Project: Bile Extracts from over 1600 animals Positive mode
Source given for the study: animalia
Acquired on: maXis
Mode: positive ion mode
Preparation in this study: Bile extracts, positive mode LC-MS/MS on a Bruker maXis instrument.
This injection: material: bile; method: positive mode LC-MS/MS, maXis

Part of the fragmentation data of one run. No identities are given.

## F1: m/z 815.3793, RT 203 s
# MZ Abundance
130.085 778
147.089 518
147.112 3491
158.095 281
175.119 10000
176.121 1031
195.099 252
490.221 302
615.231 244
667.305 203

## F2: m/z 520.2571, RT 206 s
# MZ Abundance
126.023 10000
183.117 3503
197.131 3716
199.144 4565
208.063 4419
209.132 8237
210.138 3530
225.126 4512
227.139 4934
323.202 4402

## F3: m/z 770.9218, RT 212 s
# MZ Abundance
335.235 324
353.245 1038
354.249 261
478.260 10000
479.263 2874
480.263 890
496.270 2263
497.273 656
514.281 1598
515.285 478

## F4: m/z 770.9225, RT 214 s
# MZ Abundance
335.235 303
353.246 1012
354.249 273
478.260 10000
479.264 2886
480.263 900
496.270 1812
497.275 527
514.281 1251
515.284 391

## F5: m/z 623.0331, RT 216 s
# MZ Abundance
393.969 2201
413.979 1381
415.970 1488
455.984 1669
475.992 2230
477.990 3432
540.006 10000
541.009 1289
558.016 3595
623.031 9444

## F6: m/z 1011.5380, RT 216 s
# MZ Abundance
335.235 2578
336.238 579
460.248 4722
461.247 1263
478.260 10000
479.264 2661
480.249 867
496.275 2062
514.287 3523
515.285 760

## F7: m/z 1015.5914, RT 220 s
# MZ Abundance
337.250 1746
462.265 10000
463.268 3130
464.271 1159
478.261 609
480.275 3557
481.277 1178
498.288 1705
499.295 757
516.298 502

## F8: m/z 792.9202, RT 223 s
# MZ Abundance
337.252 1996
462.265 10000
463.268 2913
464.269 857
480.276 3237
481.279 915
498.286 1490
499.293 508
500.214 1158
554.246 735

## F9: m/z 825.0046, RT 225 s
# MZ Abundance
103.123 2649
462.264 8706
463.268 2598
480.276 5869
481.276 1761
498.287 3811
499.281 1190
516.296 1426
618.414 10000
619.419 3611

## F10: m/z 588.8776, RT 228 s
# MZ Abundance
146.165 10000
147.167 1071
227.139 829
319.242 809
337.248 2407
338.251 963
462.264 5171
463.274 1901
464.266 603
480.278 1263

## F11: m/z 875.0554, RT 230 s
# MZ Abundance
203.222 9253
337.250 1649
462.265 10000
463.266 2910
480.277 8750
481.278 2749
498.286 4121
617.407 1792
718.512 8213
719.519 3479

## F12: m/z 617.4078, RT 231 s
# MZ Abundance
129.139 1442
203.222 10000
204.225 1148
337.252 1770
462.269 4070
463.274 1481
464.267 582
480.274 1295
481.283 544
540.003 460

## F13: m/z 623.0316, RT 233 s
# MZ Abundance
393.970 2333
413.976 1307
415.972 1439
455.985 1873
475.991 2594
477.989 3996
540.006 9890
541.007 1161
558.016 3046
623.033 10000

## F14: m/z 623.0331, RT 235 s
# MZ Abundance
393.970 1969
413.975 1738
415.974 1494
455.989 1991
475.994 2410
477.991 4429
540.006 9771
541.004 1469
558.019 3651
623.031 10000

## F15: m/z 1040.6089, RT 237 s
# MZ Abundance
462.265 6143
480.278 10000
481.280 2852
498.287 7427
499.292 2455
516.299 5107
538.281 3994
1031.596 5220
1032.602 3091
1033.596 1753

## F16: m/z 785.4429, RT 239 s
# MZ Abundance
337.252 2212
462.267 10000
463.269 2854
480.276 7744
481.278 2825
498.287 3403
499.289 1270
516.298 1663
538.280 4448
539.283 1394

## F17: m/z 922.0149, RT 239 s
# MZ Abundance
230.114 311
337.253 275
462.260 1196
480.261 682
481.261 248
482.279 276
498.284 250
789.967 337
789.995 317
922.013 10000

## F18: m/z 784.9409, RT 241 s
# MZ Abundance
337.251 2388
462.266 10000
463.270 3044
480.277 9497
481.281 3372
498.287 3938
499.292 1478
516.297 1768
538.280 4863
539.281 1465

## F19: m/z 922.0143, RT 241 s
# MZ Abundance
126.020 172
337.250 655
462.262 1577
463.279 446
464.278 164
480.277 988
481.276 455
677.994 146
789.996 231
922.013 10000

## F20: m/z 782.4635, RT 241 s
# MZ Abundance
337.252 2079
462.266 10000
463.268 2859
480.276 9521
481.281 2991
498.285 4207
499.288 1131
516.299 2373
520.272 1031
538.279 3755

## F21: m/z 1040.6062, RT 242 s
# MZ Abundance
462.268 6147
463.269 1772
480.276 10000
481.280 3301
498.287 7998
499.291 2363
516.299 5366
538.281 4773
1031.594 4993
1032.597 3320

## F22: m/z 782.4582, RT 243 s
# MZ Abundance
337.250 2053
462.266 10000
463.271 2664
480.275 8691
481.279 2664
498.286 4128
499.289 1148
516.296 2172
538.279 3352
539.285 1056

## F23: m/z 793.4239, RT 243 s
# MZ Abundance
337.251 3069
338.255 984
462.265 10000
463.267 4124
480.278 9233
481.277 3232
498.287 2939
500.212 1719
516.293 1242
538.284 1466

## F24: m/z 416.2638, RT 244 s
# MZ Abundance
133.101 1382
135.117 2167
144.102 1780
149.132 5361
159.116 4568
177.128 4863
195.137 10000
196.139 1615
339.178 1234
416.263 9019

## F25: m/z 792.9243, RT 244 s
# MZ Abundance
337.252 2067
462.266 10000
463.270 2708
464.264 729
480.276 6279
481.281 1779
498.292 2302
500.216 1282
516.301 933
538.277 1021

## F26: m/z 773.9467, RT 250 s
# MZ Abundance
337.251 2356
462.266 10000
463.270 2971
464.268 862
480.276 9321
481.279 2864
482.277 853
498.287 3047
499.289 930
516.299 1025

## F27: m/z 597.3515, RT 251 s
# MZ Abundance
337.251 975
498.367 10000
499.372 3318
500.378 1014
516.376 4165
517.388 1260
554.246 2407
572.256 9985
573.257 3328
574.268 894

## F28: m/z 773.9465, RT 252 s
# MZ Abundance
337.251 2512
462.266 10000
463.269 2747
464.267 900
480.276 8950
481.280 2566
482.279 847
498.286 2795
499.289 822
516.297 965

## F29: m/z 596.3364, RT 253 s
# MZ Abundance
498.368 10000
499.372 3025
514.364 1544
516.380 5049
517.377 1685
554.237 883
572.256 4456
573.264 1080
593.303 1536
594.305 1105

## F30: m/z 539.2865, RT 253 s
# MZ Abundance
126.021 828
148.004 10000
150.002 809
337.248 1108
395.258 973
413.261 2019
484.247 3242
485.254 1044
502.253 1108
520.264 1262

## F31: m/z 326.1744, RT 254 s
# MZ Abundance
105.072 748
108.013 898
126.022 10000
133.100 945
153.069 891
233.033 844
251.050 770
289.174 1821
290.179 781
291.196 741

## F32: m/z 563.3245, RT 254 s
# MZ Abundance
126.022 10000
213.165 2612
253.191 6270
418.286 4519
436.302 3496
488.275 3333
489.280 3186
506.292 2812
561.308 4058
563.324 4697

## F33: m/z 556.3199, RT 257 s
# MZ Abundance
126.023 8262
145.101 4771
250.110 5752
251.178 7910
269.190 5762
377.280 9263
393.276 4556
395.292 10000
502.297 9219
520.306 5718

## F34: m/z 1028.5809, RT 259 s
# MZ Abundance
337.250 522
462.265 10000
463.270 3127
464.266 892
480.277 3386
481.280 998
482.281 307
498.286 1050
499.290 333
520.300 353

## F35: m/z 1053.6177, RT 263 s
# MZ Abundance
462.265 1685
464.281 9038
465.286 2316
480.276 1132
482.291 1458
502.296 1740
518.293 897
520.307 10000
521.310 3135
538.320 1915

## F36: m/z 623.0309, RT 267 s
# MZ Abundance
331.953 1225
393.968 2202
413.976 1419
415.972 1480
455.986 1913
475.994 2285
477.989 4024
540.004 10000
558.017 3325
623.032 9814

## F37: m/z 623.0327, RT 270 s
# MZ Abundance
331.954 1303
393.968 1917
413.976 1494
415.971 1423
455.987 1860
475.994 2319
477.990 4092
540.007 10000
558.017 3555
623.033 9789

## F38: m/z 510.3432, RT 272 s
# MZ Abundance
120.066 6123
126.022 9321
148.003 6143
209.133 4385
227.145 4731
319.239 5410
337.251 10000
456.309 4788
464.281 6138
486.264 4485

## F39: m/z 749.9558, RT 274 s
# MZ Abundance
337.247 828
412.281 2769
413.284 1191
417.336 931
430.292 2090
431.295 908
464.283 10000
465.283 3276
466.281 1179
482.288 1743

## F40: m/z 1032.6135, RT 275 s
# MZ Abundance
339.266 267
417.335 271
462.268 298
464.281 10000
465.284 3020
466.282 804
482.292 2416
483.296 718
500.302 2930
501.305 800

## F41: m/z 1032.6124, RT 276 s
# MZ Abundance
339.268 333
399.325 256
417.332 308
464.281 10000
465.284 2837
466.282 887
482.292 2303
483.295 695
500.303 2573
501.308 762

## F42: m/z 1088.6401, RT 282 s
# MZ Abundance
502.297 3540
504.313 4363
505.314 1317
520.308 10000
521.312 3259
522.320 5928
523.324 1725
538.319 1573
540.334 1562
556.329 3054

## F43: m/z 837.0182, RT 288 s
# MZ Abundance
379.301 550
504.313 10000
505.316 3179
506.314 895
522.323 8496
523.328 2913
524.324 808
540.336 1996
541.334 552
558.343 584

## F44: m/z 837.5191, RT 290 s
# MZ Abundance
379.297 809
504.313 10000
505.315 3293
506.314 1111
522.324 8257
523.327 3059
524.327 915
540.333 1611
541.339 591
558.341 495

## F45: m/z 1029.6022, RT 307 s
# MZ Abundance
269.189 867
381.313 10000
382.316 3167
399.324 4834
400.326 1711
417.334 2224
462.267 2178
479.281 9062
480.281 3782
481.285 1344

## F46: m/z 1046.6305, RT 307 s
# MZ Abundance
381.313 6538
399.323 7939
400.329 2759
417.333 9199
434.361 10000
435.358 3550
452.374 3350
479.282 4080
480.283 3064
532.333 2642

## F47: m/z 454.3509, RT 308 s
# MZ Abundance
147.118 1479
159.116 1765
199.149 1272
213.163 2250
365.283 1700
383.293 10000
384.295 3049
399.288 1317
401.303 3916
402.305 1388

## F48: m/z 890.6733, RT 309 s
# MZ Abundance
339.265 451
365.283 889
383.293 4661
384.292 1332
401.302 10000
402.306 2664
403.305 403
419.317 1295
454.353 2480
455.358 673

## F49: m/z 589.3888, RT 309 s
# MZ Abundance
159.119 1965
199.150 1823
227.180 1801
253.194 2771
255.207 1847
264.124 1865
393.315 4570
518.328 10000
519.331 3220
536.335 2380

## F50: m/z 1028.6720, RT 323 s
# MZ Abundance
383.329 4316
401.340 1494
436.375 1416
441.300 4182
459.309 10000
460.313 3118
463.287 1501
477.321 1635
481.297 2783
495.331 2192

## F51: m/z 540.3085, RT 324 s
# MZ Abundance
126.021 305
215.181 308
379.302 297
441.332 10000
442.336 3252
443.340 588
459.344 3440
460.347 1073
504.317 672
506.329 421

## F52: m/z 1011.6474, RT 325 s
# MZ Abundance
337.249 2020
383.330 3149
384.329 1220
415.316 2681
436.376 2788
441.295 9077
442.304 3298
459.309 10000
460.313 3120
481.295 2238

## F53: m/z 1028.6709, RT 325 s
# MZ Abundance
365.318 2031
383.329 10000
401.340 3040
436.374 2107
441.299 2306
459.309 4128
462.270 1653
463.287 2678
480.276 1437
481.295 6812

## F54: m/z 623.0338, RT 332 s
# MZ Abundance
331.955 1456
393.968 1719
413.975 1452
415.971 1827
455.987 1464
475.994 2614
477.989 4141
540.008 10000
558.021 3367
623.030 9731

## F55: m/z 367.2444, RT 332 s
# MZ Abundance
119.085 1340
133.102 1654
145.101 1693
151.112 1512
193.124 1497
310.268 10000
311.276 2734
365.230 4138
365.322 1434
367.246 3699

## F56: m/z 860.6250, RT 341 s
# MZ Abundance
353.248 701
367.262 729
369.279 995
385.271 10000
386.276 3130
387.282 1848
403.283 668
438.318 3904
439.321 861
443.277 3088

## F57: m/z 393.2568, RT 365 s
# MZ Abundance
145.102 634
157.106 368
185.119 421
215.109 502
217.127 400
331.130 471
333.156 318
377.294 342
391.247 2737
393.259 10000

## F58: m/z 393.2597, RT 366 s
# MZ Abundance
109.104 380
111.048 341
121.103 317
129.056 311
131.082 354
213.165 272
351.148 270
360.293 429
391.242 1427
393.259 10000

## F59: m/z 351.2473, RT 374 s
# MZ Abundance
109.097 718
119.078 1107
133.100 1043
134.103 788
157.102 736
203.108 776
259.214 748
320.298 974
349.232 10000
351.251 3123

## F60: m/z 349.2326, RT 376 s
# MZ Abundance
95.087 710
109.102 632
143.084 717
145.113 626
147.113 1023
173.100 645
215.094 632
217.119 892
217.199 632
349.233 10000

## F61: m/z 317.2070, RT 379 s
# MZ Abundance
105.072 941
109.105 1458
123.118 1041
133.098 1108
147.119 1504
161.130 1191
176.152 912
189.170 879
245.227 1158
317.204 10000

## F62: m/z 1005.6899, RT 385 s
# MZ Abundance
104.107 1053
184.073 2471
506.359 510
524.369 10000
525.373 2859
526.376 533

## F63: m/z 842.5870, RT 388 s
# MZ Abundance
104.107 3418
146.983 546
184.075 361
341.306 507
487.277 8232
488.281 2292
489.287 407
546.351 10000
547.353 3206
548.344 392

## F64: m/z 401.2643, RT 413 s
# MZ Abundance
107.090 974
129.017 714
133.098 649
146.106 595
147.118 635
149.128 688
203.179 654
271.213 856
311.288 708
401.261 10000

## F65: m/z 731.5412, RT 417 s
# MZ Abundance
184.073 4817
377.265 10000
378.268 2183
379.218 280
379.271 494

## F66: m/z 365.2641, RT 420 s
# MZ Abundance
105.070 1962
126.064 1893
139.071 2857
157.100 3373
209.108 2030
317.173 1910
318.247 1687
335.182 2152
363.248 10000
365.265 6901

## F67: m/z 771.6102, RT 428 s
# MZ Abundance
184.073 1030
353.264 10000
354.268 2034
355.271 266
439.317 1288
440.323 436
441.331 4236
442.335 1248
459.344 391

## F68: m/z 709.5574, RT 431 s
# MZ Abundance
184.074 325
351.245 238
353.264 10000
354.268 1920
355.270 271
365.264 333
379.279 7725
380.283 1838

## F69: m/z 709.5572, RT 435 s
# MZ Abundance
349.211 281
350.216 204
353.264 3826
354.269 820
379.279 10000
380.283 2214
381.284 330

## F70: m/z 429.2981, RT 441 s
# MZ Abundance
109.101 522
120.081 10000
121.083 568
149.050 491
166.087 3472
175.152 777
201.170 619
301.137 593
327.213 506
429.295 1294

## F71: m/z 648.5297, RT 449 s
# MZ Abundance
151.113 1102
163.110 662
184.074 1141
223.132 2061
275.193 1118
293.210 10000
294.214 2057
333.235 809
335.251 1333
648.524 1593

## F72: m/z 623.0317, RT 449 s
# MZ Abundance
351.959 1357
393.965 1689
415.973 1489
455.986 2135
475.992 2491
477.986 3834
540.002 10000
541.008 1248
558.016 2936
623.033 8661

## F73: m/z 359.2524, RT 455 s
# MZ Abundance
95.089 1215
97.101 648
105.070 695
107.082 699
121.102 1101
149.133 388
265.253 430
339.273 421
342.239 359
359.251 10000

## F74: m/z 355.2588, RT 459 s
# MZ Abundance
95.080 1361
135.114 1141
142.146 1774
149.127 1089
186.151 1141
263.236 1412
280.262 3943
312.228 1177
312.287 10000
313.287 2347

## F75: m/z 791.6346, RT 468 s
# MZ Abundance
184.073 6626
185.076 1021
186.077 291
407.310 10000
408.313 2365
409.316 325

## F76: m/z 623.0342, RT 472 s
# MZ Abundance
331.952 1477
393.967 2909
413.977 1939
455.975 2255
455.998 2313
475.985 2189
477.992 3472
540.007 10000
558.013 2743
623.032 9784

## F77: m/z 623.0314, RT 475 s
# MZ Abundance
331.953 1453
393.968 2063
415.967 1348
455.987 1665
475.990 2428
477.988 4289
540.006 10000
541.013 1689
558.012 2801
623.029 9472

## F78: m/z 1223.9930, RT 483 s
# MZ Abundance
423.320 10000
424.324 2974
425.328 442
441.330 2815
442.334 837
823.656 569
824.662 323

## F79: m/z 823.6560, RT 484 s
# MZ Abundance
146.981 2374
184.030 472
184.072 8462
423.319 10000
424.325 2615
425.330 520
441.328 3584
442.339 1021
466.326 774
765.496 455

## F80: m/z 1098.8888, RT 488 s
# MZ Abundance
496.357 10000
497.271 235
497.359 2944
498.357 743
1098.891 1801

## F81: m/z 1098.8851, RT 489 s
# MZ Abundance
437.292 201
496.355 10000
497.262 231
497.357 3242
498.358 854
603.518 260
1098.889 1239

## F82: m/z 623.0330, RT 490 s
# MZ Abundance
331.955 1489
393.972 3290
413.975 1977
415.970 1782
455.989 2047
475.990 4048
477.987 4371
540.003 10000
558.019 2853
623.031 9108

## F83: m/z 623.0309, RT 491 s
# MZ Abundance
331.954 1543
393.957 2095
413.978 1669
415.964 1877
455.983 2085
475.992 1978
477.984 3949
540.005 10000
558.015 3082
623.034 8487

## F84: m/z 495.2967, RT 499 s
# MZ Abundance
109.095 269
125.003 240
133.100 293
184.036 228
184.071 1350
295.239 323
313.230 246
337.266 276
371.159 207
495.299 10000

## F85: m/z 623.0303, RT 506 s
# MZ Abundance
331.952 1378
393.973 2320
413.975 1864
415.967 1142
455.989 1845
475.996 2407
477.984 3996
540.004 10000
558.010 2931
623.034 6974

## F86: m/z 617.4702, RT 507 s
# MZ Abundance
235.129 2490
236.135 764
319.230 623
333.203 870
335.217 10000
336.225 1400
540.005 1163
615.340 709
615.453 6729
617.465 5708

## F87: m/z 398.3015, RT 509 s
# MZ Abundance
143.060 595
160.073 631
184.049 710
184.075 710
185.066 603
205.019 509
215.101 760
311.293 1090
396.333 531
398.304 10000

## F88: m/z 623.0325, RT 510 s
# MZ Abundance
393.970 2611
413.971 2132
455.987 1980
475.982 1732
476.001 2046
477.987 3887
540.008 10000
540.995 1344
558.015 2431
623.032 8329

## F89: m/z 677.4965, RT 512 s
# MZ Abundance
184.074 3992
221.108 1065
295.149 731
357.205 840
357.283 926
365.220 983
674.435 558
674.500 768
675.482 1193
677.501 10000

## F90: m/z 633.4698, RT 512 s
# MZ Abundance
201.087 266
349.230 551
350.193 287
350.226 275
351.180 384
507.338 280
630.466 1089
631.389 343
631.468 2502
633.469 10000

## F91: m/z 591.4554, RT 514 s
# MZ Abundance
95.084 507
139.111 392
243.178 382
277.216 581
317.206 467
335.211 1301
589.286 561
589.441 10000
589.560 514
591.451 5435

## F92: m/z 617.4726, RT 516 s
# MZ Abundance
177.137 201
195.099 472
221.106 383
222.097 183
317.208 526
335.217 2487
336.218 556
540.004 198
615.442 499
617.470 10000

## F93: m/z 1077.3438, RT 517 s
# MZ Abundance
184.076 256
542.490 257
666.478 1534
667.479 479
725.554 10000
726.557 3967
727.566 794

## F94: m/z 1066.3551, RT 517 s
# MZ Abundance
184.073 10000
185.075 431
666.492 692
667.490 254
703.572 3337
704.578 1244
705.582 421
725.556 4744
726.558 1854
727.558 517

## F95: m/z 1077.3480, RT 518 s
# MZ Abundance
184.074 420
542.485 312
666.480 1796
667.492 898
725.343 309
725.557 10000
726.561 5024
727.555 875
728.566 215

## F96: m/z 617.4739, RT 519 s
# MZ Abundance
195.102 746
221.112 461
235.130 485
317.216 347
333.193 491
335.219 3870
336.223 1167
359.218 418
615.449 1437
617.470 10000

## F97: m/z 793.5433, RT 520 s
# MZ Abundance
146.982 1008
184.073 10000
185.075 1235
542.491 3242
543.493 1449
666.475 3672
667.481 1600
668.492 316
725.559 3147
726.557 1176

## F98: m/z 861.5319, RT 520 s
# MZ Abundance
146.983 3242
184.072 1495
208.000 970
542.490 8018
543.496 2915
666.485 8662
667.484 5000
725.560 10000
726.563 5078
727.579 1595

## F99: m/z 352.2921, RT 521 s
# MZ Abundance
124.999 510
184.073 10000
185.074 514
256.259 373
264.268 5728
265.271 1010
266.275 203

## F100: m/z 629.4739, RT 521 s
# MZ Abundance
209.114 1388
249.146 2379
250.153 981
258.179 743
317.213 942
347.213 861
349.231 10000
350.240 1949
627.455 2086
629.474 7783
